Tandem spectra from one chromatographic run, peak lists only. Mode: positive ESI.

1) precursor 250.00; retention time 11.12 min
{"MZ": [53.0389,55.0545,59.0494,59.0606,65.0387,67.0544,77.0409,79.0590,81.0773,91.0594,93.0741,95.0535,95.0898,97.0681,105.0460,105.0711,107.0867,109.0648,113.0597,115.0543,123.0804,128.0621], "int": [38.4,33.0,53.3,100.0,50.8,28.3,32.6,51.8,45.5,92.7,28.6,56.7,28.9,25.8,25.1,29.7,30.3,28.2,27.5,53.6,27.6,30.4]}

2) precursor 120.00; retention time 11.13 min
{"MZ": [50.0155,51.0233,53.0025,53.0389,55.0546,58.0654,59.0732,60.0446,65.0387,67.0544,69.0336,79.0590,81.0773,83.0931,91.0594,93.0742,95.0535,98.9876,100.0791,105.0460,105.0711,118.0863], "int": [18.5,23.3,15.4,27.0,100.0,33.2,23.9,42.1,42.9,48.4,17.5,47.6,32.4,25.6,67.4,18.3,30.5,33.6,20.9,20.9,27.6,20.4]}

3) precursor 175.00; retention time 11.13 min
{"MZ": [51.0233,53.0389,55.0546,65.0387,67.0544,77.0409,79.0591,81.0773,83.0931,91.0594,93.0742,95.0535,95.0899,105.0711,107.0868,109.0649,115.0543,119.0856,123.0805,133.1012,135.1168,147.0917], "int": [35.9,36.8,54.5,73.9,45.6,32.0,52.1,62.4,55.2,100.0,55.6,53.9,36.7,61.4,80.0,30.2,29.6,32.3,34.5,67.5,30.5,60.0]}

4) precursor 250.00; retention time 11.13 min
{"MZ": [53.0389,55.0546,59.0494,59.0606,65.0387,67.0544,77.0409,79.0591,81.0773,91.0594,93.0742,95.0535,95.0899,97.0682,105.0711,107.0868,109.0649,113.0597,115.0543,119.0856,123.0805,128.0621], "int": [41.3,36.2,62.2,95.2,58.1,32.3,35.3,54.0,50.8,100.0,30.1,58.9,29.8,30.2,33.6,33.0,33.9,31.1,56.4,28.5,29.9,31.9]}

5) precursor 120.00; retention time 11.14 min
{"MZ": [50.0155,51.0233,53.0389,55.0545,58.0654,59.0732,60.0446,65.0387,67.0544,69.0336,69.0700,79.0590,81.0773,83.0931,91.0594,93.0742,95.0535,98.9876,100.0791,105.0460,105.0711,118.0863], "int": [15.5,18.4,26.0,100.0,30.5,18.6,39.0,40.0,46.4,15.6,14.1,43.6,28.1,25.4,67.9,16.3,29.0,30.8,19.8,17.9,26.9,17.2]}

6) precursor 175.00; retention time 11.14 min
{"MZ": [51.0233,53.0389,55.0546,65.0387,67.0544,79.0591,81.0773,83.0931,91.0594,93.0742,95.0535,95.0899,105.0711,107.0868,109.0648,115.0543,119.0856,121.1012,123.0805,132.0683,133.1012,147.0917], "int": [40.4,41.7,57.4,77.6,50.1,58.2,70.4,63.7,100.0,60.6,59.6,39.5,65.3,78.3,32.4,34.0,39.1,30.7,36.9,33.2,61.1,72.7]}

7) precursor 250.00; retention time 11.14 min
{"MZ": [53.0389,55.0546,59.0494,59.0606,65.0387,67.0544,77.0409,79.0590,81.0773,91.0594,93.0742,95.0535,95.0899,97.0682,105.0460,105.0711,107.0868,109.0649,113.0597,115.0543,123.0805,128.0621], "int": [43.4,38.6,52.7,86.6,58.3,34.1,34.4,58.1,47.8,100.0,32.4,57.3,29.1,30.8,28.5,32.2,31.7,32.8,27.0,61.2,30.4,35.1]}

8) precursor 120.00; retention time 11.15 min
{"MZ": [50.0155,51.0233,53.0389,55.0546,58.0654,59.0732,60.0446,65.0387,67.0544,79.0590,81.0773,83.0931,91.0594,93.0742,95.0535,95.0899,98.9876,100.0791,103.0566,105.0460,105.0712,118.0863], "int": [18.4,22.9,27.9,100.0,34.9,26.1,39.5,45.5,50.1,52.6,31.0,27.2,70.8,17.8,31.2,15.6,35.8,19.9,17.2,19.0,31.5,20.9]}

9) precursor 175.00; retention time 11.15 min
{"MZ": [51.0233,53.0389,55.0545,65.0387,67.0544,77.0409,79.0590,81.0773,83.0930,91.0594,93.0741,95.0535,95.0899,105.0711,107.0868,109.1012,115.0543,119.0856,123.0805,132.0683,133.1012,147.0917], "int": [40.2,36.5,63.3,77.2,52.6,34.2,55.9,70.4,61.8,100.0,62.2,58.1,44.2,67.4,72.6,32.9,35.0,36.5,37.1,36.5,54.6,75.4]}

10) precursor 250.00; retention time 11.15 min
{"MZ": [53.0389,55.0546,59.0494,59.0606,65.0387,67.0544,77.0409,79.0590,81.0773,91.0594,93.0742,95.0535,95.0899,97.0682,99.0475,105.0711,107.0868,109.0649,115.0543,119.0856,123.0805,128.0621], "int": [45.9,38.7,57.5,96.4,59.5,35.3,36.1,56.3,49.3,100.0,35.0,58.3,33.0,35.9,30.2,34.8,34.4,32.9,59.5,29.1,34.4,35.6]}

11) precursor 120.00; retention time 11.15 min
{"MZ": [50.0155,51.0233,53.0389,55.0546,58.0654,59.0732,60.0447,65.0387,67.0544,69.0336,79.0591,81.0773,83.0930,91.0594,93.0742,95.0535,98.9876,100.0791,103.0566,105.0460,105.0712,118.0863], "int": [18.7,23.7,27.1,100.0,36.2,24.6,37.4,44.3,49.7,14.6,44.7,32.5,26.1,71.4,16.8,30.9,36.5,19.5,16.9,20.3,29.8,17.9]}

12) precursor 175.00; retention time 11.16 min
{"MZ": [51.0233,53.0389,55.0546,65.0387,67.0544,77.0409,79.0590,81.0773,83.0930,91.0594,93.0741,95.0535,95.0898,105.0711,107.0868,109.1012,115.0543,119.0856,123.0805,132.0683,133.1012,147.0917], "int": [41.3,40.0,67.7,78.8,55.2,32.9,59.8,73.3,66.3,100.0,66.3,57.2,46.2,68.6,69.4,35.2,35.5,41.0,44.4,40.4,49.2,86.3]}

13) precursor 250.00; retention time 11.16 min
{"MZ": [53.0389,55.0546,59.0494,59.0606,65.0387,67.0544,77.0409,79.0591,81.0773,91.0594,93.0742,95.0535,95.0899,97.0681,99.0475,105.0460,105.0712,107.0868,109.0649,115.0543,123.0805,128.0621], "int": [42.8,38.5,57.2,88.3,58.0,32.8,37.1,61.6,46.6,100.0,32.4,59.3,33.9,35.8,30.8,31.5,35.0,34.4,32.4,58.4,32.3,32.6]}

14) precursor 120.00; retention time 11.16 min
{"MZ": [51.0233,53.0389,55.0545,58.0654,59.0732,60.0446,65.0387,67.0544,69.0700,79.0590,81.0773,83.0930,91.0594,93.0741,95.0535,95.0899,98.9876,100.0791,103.0566,105.0460,105.0711,118.0863], "int": [22.6,27.2,100.0,38.0,25.5,43.5,43.7,52.1,15.1,48.4,32.5,26.1,77.2,19.4,33.9,15.4,36.7,20.5,20.1,22.6,33.5,21.7]}

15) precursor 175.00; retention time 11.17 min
{"MZ": [51.0233,53.0389,55.0545,65.0387,67.0544,77.0409,79.0590,81.0773,83.0930,91.0594,93.0741,95.0535,95.0898,105.0711,107.0868,109.0648,115.0543,119.0856,123.0805,132.0682,133.1012,147.0917], "int": [38.8,38.6,60.0,74.2,49.4,34.4,61.6,65.7,57.9,100.0,58.6,56.5,45.9,64.6,63.2,35.6,37.5,37.7,41.9,37.5,41.4,78.8]}

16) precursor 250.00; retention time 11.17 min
{"MZ": [53.0389,55.0545,59.0494,59.0606,65.0387,67.0544,77.0409,79.0590,81.0773,91.0594,93.0741,95.0535,95.0898,97.0681,99.0474,105.0711,107.0868,109.0648,115.0543,115.0754,123.0805,128.0621], "int": [43.1,40.2,60.4,100.0,59.9,36.6,36.9,59.7,48.7,97.1,32.6,58.2,32.8,38.5,31.5,35.6,36.1,32.0,56.9,31.9,32.3,31.8]}

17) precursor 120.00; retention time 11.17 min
{"MZ": [50.0155,51.0233,53.0389,55.0545,58.0654,59.0732,60.0446,65.0387,67.0543,69.0700,79.0590,81.0772,83.0930,91.0594,93.0741,95.0534,98.9875,100.0791,103.0566,105.0459,105.0711,118.0862], "int": [19.2,25.6,27.6,100.0,35.0,28.0,43.2,44.5,49.3,15.6,49.1,28.1,23.9,76.3,17.3,29.2,39.0,18.5,16.5,21.5,31.0,22.8]}

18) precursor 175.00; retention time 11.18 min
{"MZ": [51.0233,53.0389,55.0545,65.0387,67.0543,77.0409,79.0590,81.0772,83.0930,91.0594,93.0741,95.0535,95.0898,105.0711,107.0867,115.0542,119.0856,121.1012,123.0804,132.0682,133.1012,147.0917], "int": [43.1,41.2,71.5,79.0,51.5,34.1,61.7,71.6,59.4,100.0,62.0,57.8,49.0,62.5,63.7,34.9,39.9,34.5,36.7,33.7,37.2,73.3]}

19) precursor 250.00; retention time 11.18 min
{"MZ": [53.0389,55.0545,59.0494,59.0606,65.0387,67.0544,77.0409,79.0590,81.0773,91.0594,93.0742,95.0535,95.0899,97.0681,105.0711,107.0868,109.0648,115.0543,115.0754,119.0856,123.0805,128.0621], "int": [46.8,48.7,52.1,92.4,58.3,33.0,37.5,63.1,48.3,100.0,32.3,56.3,30.3,39.4,33.4,30.2,31.1,55.8,26.4,28.4,31.9,33.4]}

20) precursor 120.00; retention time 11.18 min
{"MZ": [50.0155,51.0233,53.0389,55.0545,58.0654,59.0732,60.0446,65.0387,67.0543,69.0700,79.0590,81.0773,83.0930,91.0594,93.0741,95.0534,98.9875,100.0791,103.0566,105.0460,105.0711,118.0863], "int": [16.1,21.2,27.6,100.0,39.0,26.9,43.2,43.3,52.6,16.1,52.7,28.3,23.3,76.5,19.4,32.8,39.8,20.6,20.3,20.9,31.8,21.0]}

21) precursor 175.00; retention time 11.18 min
{"MZ": [51.0233,53.0389,55.0545,65.0387,67.0544,79.0590,81.0772,83.0930,85.0351,91.0594,93.0741,95.0534,95.0898,105.0711,107.0867,115.0542,119.0856,123.0804,133.1012,147.0916,160.0505,167.1543], "int": [42.6,37.8,65.9,78.3,53.8,65.7,67.0,65.5,39.5,100.0,63.2,58.5,49.5,66.7,64.0,37.0,40.9,36.5,37.7,73.7,45.8,42.2]}

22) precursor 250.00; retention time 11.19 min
{"MZ": [53.0389,55.0545,59.0494,59.0606,65.0387,67.0543,77.0409,79.0590,81.0772,91.0594,93.0741,95.0535,95.0898,97.0681,99.0474,105.0460,105.0711,107.0868,109.0648,115.0542,123.0804,128.0620], "int": [41.9,46.9,44.6,83.2,58.2,36.9,36.1,64.6,50.0,100.0,33.2,59.6,34.7,38.6,31.8,30.1,32.9,36.3,34.7,58.2,33.6,35.0]}

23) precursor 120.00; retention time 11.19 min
{"MZ": [50.0155,51.0233,53.0389,55.0545,58.0654,59.0732,60.0446,65.0387,67.0544,79.0590,81.0772,83.0930,91.0594,93.0741,95.0534,95.0898,98.9875,100.0791,103.0566,105.0460,105.0711,118.0863], "int": [18.6,25.3,29.2,100.0,37.0,28.8,43.3,48.7,54.2,54.8,32.0,21.6,79.4,19.0,32.2,17.8,42.7,20.3,20.4,21.7,31.5,22.0]}

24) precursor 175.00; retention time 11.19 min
{"MZ": [51.0233,53.0389,55.0545,65.0387,67.0544,79.0590,81.0772,83.0930,85.0351,91.0594,93.0741,95.0534,95.0898,105.0711,107.0867,109.0648,119.0856,123.0804,133.1012,147.0917,160.0505,167.1543], "int": [45.5,40.9,79.7,83.3,49.1,61.2,65.8,70.7,60.9,100.0,62.4,55.3,49.3,64.2,63.6,35.1,39.2,39.4,34.7,72.9,64.8,63.3]}

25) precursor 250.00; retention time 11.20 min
{"MZ": [53.0389,55.0545,59.0494,59.0606,65.0387,67.0544,77.0409,79.0590,81.0773,91.0594,93.0741,95.0535,95.0898,97.0681,99.0474,105.0711,107.0868,109.0648,115.0543,119.0856,123.0804,128.0621], "int": [47.3,51.4,38.5,79.5,57.9,36.3,38.3,63.0,49.0,100.0,34.1,58.9,33.7,36.8,30.1,34.0,34.9,33.9,57.6,29.5,33.6,32.0]}

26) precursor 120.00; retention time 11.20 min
{"MZ": [50.0155,51.0233,53.0389,55.0545,58.0654,59.0732,60.0446,65.0387,67.0544,69.0700,79.0590,81.0772,83.0931,91.0594,93.0741,95.0534,98.9875,100.0791,103.0566,105.0460,105.0711,118.0863], "int": [21.2,24.9,27.8,100.0,39.4,23.9,43.3,47.8,59.4,17.0,59.7,33.6,21.4,83.4,21.0,34.4,42.8,26.9,19.4,21.0,31.5,20.5]}

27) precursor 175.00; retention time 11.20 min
{"MZ": [51.0233,53.0389,55.0545,65.0387,67.0543,79.0590,81.0772,83.0930,84.0511,85.0351,91.0594,93.0741,95.0534,95.0898,105.0711,107.0867,115.0542,119.0855,121.1012,147.0916,160.0505,167.1543], "int": [41.8,38.6,81.3,81.7,51.8,63.2,64.9,78.0,40.7,90.3,100.0,60.5,55.8,45.5,64.3,57.2,37.4,39.7,40.9,62.6,77.1,85.9]}

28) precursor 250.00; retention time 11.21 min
{"MZ": [53.0389,55.0545,59.0494,59.0606,65.0387,67.0544,77.0409,79.0590,81.0773,91.0594,93.0741,95.0535,95.0898,97.0681,105.0711,107.0867,109.0648,109.1012,115.0542,121.1012,123.0804,128.0620], "int": [44.2,51.9,39.9,82.3,58.4,40.0,40.6,64.0,52.6,100.0,36.5,53.8,35.8,37.3,36.1,40.5,34.2,39.2,56.6,31.5,33.5,34.4]}

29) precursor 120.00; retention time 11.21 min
{"MZ": [50.0155,51.0233,53.0389,55.0545,58.0654,59.0732,60.0446,65.0387,67.0543,69.0700,79.0590,81.0772,83.0930,91.0594,93.0741,95.0534,98.9875,100.0791,103.0566,105.0459,105.0711,118.0862], "int": [23.9,25.9,31.8,100.0,37.6,27.6,46.2,49.9,58.6,18.7,57.7,34.3,21.4,83.6,21.1,36.9,42.0,25.5,20.8,25.9,34.1,23.0]}

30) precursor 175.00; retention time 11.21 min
{"MZ": [51.0233,55.0545,65.0387,67.0544,79.0590,81.0773,83.0930,84.0511,85.0352,91.0594,93.0741,95.0535,95.0898,102.0573,105.0711,107.0868,119.0856,121.1012,123.0805,147.0917,160.0506,167.1543], "int": [34.0,82.3,71.0,46.5,57.8,55.9,76.3,49.8,100.0,89.1,60.6,54.3,48.2,40.1,61.6,51.7,35.0,36.1,42.3,56.0,78.8,98.4]}

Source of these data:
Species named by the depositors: Air samples (PM2.5)
MS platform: Q Exactive HF-X
Preparation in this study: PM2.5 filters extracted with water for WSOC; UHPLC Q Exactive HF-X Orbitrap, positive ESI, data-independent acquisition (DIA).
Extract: water (water-soluble organic compounds)
Material: PM2.5 air particulate
Title: MCOH LC-Orbitrap HRMS ESI+ WSOC Dataset
Repository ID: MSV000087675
